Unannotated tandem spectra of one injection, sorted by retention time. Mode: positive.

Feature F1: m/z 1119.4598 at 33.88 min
367.1443 4
453.1662 1
711.2975 5
797.3146 7
970.4136 2
1119.4541 100

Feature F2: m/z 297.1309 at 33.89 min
73.0523 5
190.9980 27
205.0161 25
207.0268 6
207.0430 6
248.9856 53
265.0168 64
267.0053 9
281.0490 100

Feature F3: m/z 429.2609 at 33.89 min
149.1361 3
189.0210 3
317.1401 7
338.3481 8
429.2633 100

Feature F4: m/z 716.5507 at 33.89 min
89.0592 9
133.0898 10
177.1101 24
221.1373 7
415.2674 9
503.3036 66
503.3232 25
553.4339 5
716.5610 100

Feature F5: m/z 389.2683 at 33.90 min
73.0493 22
74.0516 6
129.0577 4
149.0203 5
149.0278 2
149.0577 2
184.8841 3
248.9867 9
249.9903 6
250.9687 16
251.9653 25
251.9857 1
265.0224 9
266.0275 1
267.0014 22
267.9986 48
281.0545 9
282.0476 7
340.0481 3
355.0649 8
356.0715 100
372.1047 17

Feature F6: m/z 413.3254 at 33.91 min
55.0564 8
60.0590 14
170.9974 15
171.0121 5
301.1384 100
321.2564 7
353.2404 28
395.3694 15

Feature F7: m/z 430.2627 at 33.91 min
247.2433 3
267.0055 14
311.2829 19
311.2963 50
339.3328 20
339.3562 8
355.0583 12
430.2606 100

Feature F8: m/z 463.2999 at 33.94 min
207.0247 100
281.0526 39

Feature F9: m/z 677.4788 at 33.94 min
388.8506 1
659.4430 3
677.4817 100

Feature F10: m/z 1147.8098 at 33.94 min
367.1400 18
453.1839 30
625.2363 12
626.2530 36
711.2816 38
1055.4659 62
1147.8070 100

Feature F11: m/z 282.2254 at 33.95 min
55.0599 34
55.0653 15
79.0534 45
80.9500 27
151.0240 100
171.8620 13

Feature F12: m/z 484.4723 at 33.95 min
57.0729 1
70.0671 1
88.0790 2
95.0883 1
102.0919 1
227.2030 6
228.2315 16
246.2461 1
255.2295 20
256.2646 17
274.2765 2
283.2612 19
284.2943 8
302.3146 1
484.4727 100

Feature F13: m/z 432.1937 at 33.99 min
69.0362 11
91.0567 20
107.0865 14
119.0873 100
135.0871 16
149.0180 11
295.1946 8

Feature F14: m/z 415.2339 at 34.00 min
79.0572 6
91.0535 11
119.0842 97
295.1909 100
369.2131 3
369.2335 7

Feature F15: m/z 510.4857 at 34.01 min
228.2232 9
228.2401 6
256.2571 7
309.2755 23
309.2920 4
510.4911 100

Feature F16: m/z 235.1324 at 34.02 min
57.0751 9
57.9355 49
72.9600 15
74.9344 15
74.9396 5
81.0702 16
98.9614 64
117.9545 38
127.9607 26
146.9556 28
148.9743 100
157.9755 11
158.9861 22
187.9813 40

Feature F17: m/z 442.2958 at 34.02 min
107.0460 23
123.0773 100
369.1965 43

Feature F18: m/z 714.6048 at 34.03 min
185.0786 6
302.1943 2
311.1616 9
313.2699 32
441.3194 24
454.3668 4
551.4997 32
640.4307 8
696.4439 3
714.6130 100

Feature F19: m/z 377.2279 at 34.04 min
57.0713 21
57.0794 4
156.1389 100
377.2300 11

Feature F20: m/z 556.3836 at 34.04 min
81.0725 16
89.0603 8
177.1167 17
199.1614 36
311.3026 15
538.3688 100
538.4016 60
556.3828 61

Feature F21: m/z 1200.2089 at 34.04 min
155.0701 12
259.1190 2
1200.2216 100

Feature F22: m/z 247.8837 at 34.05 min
82.0717 17
107.9635 5
124.0861 34
125.0856 16
230.1379 100

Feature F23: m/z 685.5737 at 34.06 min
282.0449 5
341.0010 30
341.0297 24
342.0012 18
342.0155 9
355.0660 18
356.0692 18
429.0942 33
429.1162 13
430.0895 100

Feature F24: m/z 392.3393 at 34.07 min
58.0753 2
71.0816 1
93.0360 1
121.0323 6
122.0284 2
149.0239 100
150.0264 44
359.0482 11
359.0822 4

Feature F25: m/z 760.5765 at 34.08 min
89.0623 7
133.0898 10
177.1143 9
281.0421 6
329.3043 3
341.0024 3
355.0700 7
431.0713 14
547.3404 16
743.5402 47
743.5998 14
760.5709 100

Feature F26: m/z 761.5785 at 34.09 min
89.0612 3
178.1149 5
283.0568 3
344.0244 5
581.6854 8
703.5334 9
744.5065 9
744.5726 16
761.5838 100

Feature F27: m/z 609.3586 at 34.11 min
355.0767 1
463.2960 23
563.4304 7
609.3495 100

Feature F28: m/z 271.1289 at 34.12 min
70.0649 52
95.0862 100
181.1286 28

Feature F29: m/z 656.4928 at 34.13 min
89.0601 9
255.2343 100
397.2846 18
509.4472 5
638.5822 23
638.6101 17
656.4966 23

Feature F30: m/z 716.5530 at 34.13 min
85.1031 2
89.0589 5
133.0832 7
177.1107 2
265.1622 2
265.1829 2
285.2699 1
442.3109 1
503.2975 2
503.3165 2
655.5143 3
699.4769 6
699.5105 12
699.5410 11
716.5479 100

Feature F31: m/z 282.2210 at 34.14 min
79.0527 5
134.0936 100

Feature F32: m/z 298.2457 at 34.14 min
73.0474 20
74.0490 4
155.1377 6
180.0023 6
191.0023 13
249.9912 23
266.0243 16
282.0532 100

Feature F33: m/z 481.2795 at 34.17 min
270.2666 66
279.1631 100
280.0893 67
435.2610 62

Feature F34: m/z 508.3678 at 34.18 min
508.2859 4
508.3431 100
508.4075 16
508.4848 28

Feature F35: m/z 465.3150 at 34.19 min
164.9252 4
465.3217 100

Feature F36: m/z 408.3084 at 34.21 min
81.0196 26
94.0240 8
136.0741 14
137.0804 11
149.0200 10
150.0835 16
164.1008 15
179.1280 24
192.1333 9
195.1202 7
206.1475 13
206.1568 5
221.1654 8
221.1790 45
222.1900 5
248.1583 7
250.1775 100
251.0423 13
266.1529 5
266.1632 8
266.1842 10
362.2838 12
362.3227 15
406.2922 24

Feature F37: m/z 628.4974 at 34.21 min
57.0723 2
71.0886 2
85.1012 1
89.0591 10
105.0702 2
133.0841 12
141.1618 1
141.1736 1
177.1102 12
221.1258 2
241.2475 2
267.9956 1
285.2747 8
309.1873 1
327.2180 4
329.3045 10
415.2314 2
415.2437 6
415.2615 2
567.4308 4
610.3959 1
611.4356 19
611.4766 45
611.5139 2
628.4955 100

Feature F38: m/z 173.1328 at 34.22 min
55.0328 10
69.0471 17
70.0537 23
71.0604 82
76.0204 75
88.0070 62
88.0222 19
90.9043 13
91.0497 13
103.0274 39
103.0368 7
129.0298 31
158.0584 100

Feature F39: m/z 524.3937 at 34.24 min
256.2542 20
269.2397 20
282.2818 5
509.2705 100
524.3987 28

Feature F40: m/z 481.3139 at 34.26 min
481.2561 6
481.3072 100
481.3347 29
481.3549 6
481.3790 34
481.4272 9
481.4442 3

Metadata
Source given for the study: vinegar
MS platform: Agilent 5977B,  TripleTOF5600
Material: commercial vinegar
Data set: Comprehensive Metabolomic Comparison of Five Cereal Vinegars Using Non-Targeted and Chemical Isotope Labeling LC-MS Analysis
